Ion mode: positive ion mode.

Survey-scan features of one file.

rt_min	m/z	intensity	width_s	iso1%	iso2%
1.87	273.955	5.6e3	3	-	-
1.87	252.110	4.1e3	3	-	-
1.87	219.902	2.1e3	3	-	-
1.88	136.062	8.2e3	7	9	-
1.88	274.090	4.5e3	6	-	-
1.88	674.517	2.9e3	3	-	-
1.89	992.289	6.6e3	2	-	-
1.89	252.107	4.0e3	3	16	-
1.89	137.969	3.8e3	2	-	-
1.89	189.007	6.3e3	14	-	-
1.89	753.907	2.8e3	2	-	-
1.90	290.084	2.5e3	8	-	-
1.90	152.055	3.1e3	8	-	-
1.90	323.090	2.0e3	20	37	-
1.91	230.141	2.5e3	4	-	-
1.91	279.092	8.1e3	12	-	-
1.91	992.302	6.1e3	3	-	-
1.92	168.564	3.3e3	14	-	-
1.92	674.854	2.7e3	3	-	-
1.92	266.882	2.8e3	2	-	-
1.92	219.153	2.0e3	2	-	-
1.93	339.067	4.0e3	25	-	-
1.93	271.916	3.2e3	6	-	-
1.93	289.922	2.6e3	3	-	-
1.93	104.009	2.5e3	10	-	-
1.93	249.915	2.4e3	2	-	-
1.94	104.013	2.5e3	5	-	-
1.94	255.013	3.9e3	5	-	-
1.94	153.002	3.3e3	67	-	-
1.94	202.997	2.3e3	21	-	-
1.94	223.987	2.0e3	3	-	-
1.95	116.052	4.6e3	15	-	-
1.95	307.905	4.3e3	19	-	-
1.95	149.044	2.4e3	12	-	-
1.96	218.971	6.7e3	2	-	-
1.96	236.999	6.0e3	8	-	-
1.96	216.083	3.0e3	3	-	-
1.97	173.077	2.8e3	6	-	-
1.97	189.960	4.4e3	12	-	-
1.97	257.979	3.4e3	3	-	-
1.97	75.026	3.3e3	19	-	-
1.97	204.890	2.0e3	11	-	-
1.98	126.992	7.2e3	15	-	-
1.98	172.956	4.3e3	127	-	-
1.98	259.991	2.0e3	4	-	-
1.98	278.024	3.4e3	9	-	-
1.98	252.107	2.3e3	3	-	-
1.99	147.039	5.6e3	4	-	-
1.99	273.951	5.2e3	5	-	-
2.00	274.961	2.2e3	3	-	-
2.00	216.086	3.1e3	6	-	-
2.01	137.971	4.1e3	11	-	-
2.01	189.963	3.5e3	9	-	-
2.01	289.927	2.9e3	10	-	-
2.01	189.006	2.8e3	16	-	-
2.02	229.142	4.4e3	7	-	-
2.02	192.940	4.1e3	1	-	-
2.02	122.095	4.0e3	2	-	-
2.02	482.825	3.2e3	3	-	-
2.02	273.954	6.1e3	2	-	-
2.02	147.035	5.5e3	16	-	-
2.02	216.089	3.5e3	5	-	-
2.02	223.990	2.0e3	4	-	-
2.03	247.167	2.5e3	1	-	-
2.04	229.139	3.3e3	15	-	-
2.05	339.067	4.2e3	2	-	-
2.05	239.032	2.0e3	6	-	-
2.05	271.916	2.9e3	3	-	-
2.05	174.954	1.9e3	113	-	-
2.06	356.058	3.7e3	41	-	-
2.06	301.071	2.7e3	2	-	-
2.07	279.910	2.4e3	4	-	-
2.08	241.976	5.2e3	3	-	-
2.08	202.013	3.7e3	163	-	-
2.08	126.994	7.2e3	2	-	-
2.09	339.074	3.7e3	2	-	-
2.09	168.568	3.1e3	2	-	-
2.10	245.917	2.7e3	4	-	-
2.10	264.900	2.0e3	4	-	-
2.10	195.958	2.8e3	9	-	-
2.10	215.924	2.0e3	3	-	-
2.11	278.027	3.9e3	3	-	-
2.11	302.929	3.7e3	32	-	-
2.11	156.541	2.0e3	15	-	-
2.11	144.981	2.8e3	10	-	-
2.12	282.907	2.4e3	3	-	-
2.12	187.092	4.7e3	2	-	-
2.12	195.962	3.0e3	5	-	-
2.13	147.039	4.7e3	3	-	-
2.13	137.969	3.8e3	13	-	-
2.13	189.960	2.4e3	7	-	-
2.13	223.990	2.3e3	7	-	-
2.14	219.899	2.1e3	4	-	-
2.16	316.056	6.1e3	2	-	-
2.16	232.930	5.5e3	3	-	-
2.16	216.086	3.2e3	4	-	-
2.16	168.564	3.5e3	14	-	-
2.16	229.139	3.2e3	5	-	-
2.17	129.979	6.4e3	339	-	-
2.17	230.886	2.4e3	3	-	-
